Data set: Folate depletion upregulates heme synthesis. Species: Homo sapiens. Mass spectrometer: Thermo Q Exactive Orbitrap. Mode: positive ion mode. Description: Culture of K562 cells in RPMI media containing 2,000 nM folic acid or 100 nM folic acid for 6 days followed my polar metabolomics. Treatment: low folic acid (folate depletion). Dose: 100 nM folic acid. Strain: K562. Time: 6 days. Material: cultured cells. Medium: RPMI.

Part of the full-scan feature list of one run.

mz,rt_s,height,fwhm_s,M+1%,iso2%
244.043,297,2.1e5,22,-,-
224.103,297,1.9e5,37,-,-
250.051,297,1.6e5,63,-,-
274.086,297,1.4e5,24,-,-
234.185,297,1.3e5,9,-,-
373.124,297,1.2e5,24,-,-
366.140,299,3.0e5,26,-,-
255.098,299,2.6e5,37,-,-
183.040,299,1.9e5,35,-,-
290.135,299,1.1e5,11,-,-
204.051,301,1.1e6,26,-,-
230.066,301,1.1e6,76,-,-
165.019,301,6.7e5,22,-,-
365.083,301,6.5e5,26,-,-
248.014,301,5.6e5,30,-,-
318.082,301,5.4e5,56,-,-
240.098,301,4.4e5,22,-,-
305.098,301,4.3e5,41,-,-
266.025,301,4.3e5,30,-,-
194.045,301,3.5e5,56,-,-
209.056,301,2.9e5,43,-,-
215.055,301,2.6e5,22,-,-
324.093,301,2.1e5,37,-,-
375.076,301,1.7e5,26,-,-
310.055,301,1.5e5,20,-,-
232.101,301,1.5e5,13,-,-
114.066,301,1.5e5,43,-,-
262.112,301,1.4e5,17,-,-
172.116,301,1.4e5,30,-,-
312.119,301,1.2e5,20,-,-
88.076,301,1.2e5,30,-,-
347.109,301,1.1e5,15,-,-
394.099,301,1.0e5,13,-,-
238.092,304,9.6e5,33,-,-
125.035,304,7.9e5,20,-,-
264.048,304,3.4e5,28,-,-
259.045,304,2.6e5,20,-,-
305.061,304,2.5e5,30,-,-
233.077,304,2.0e5,26,-,-
322.106,304,1.6e5,15,-,-
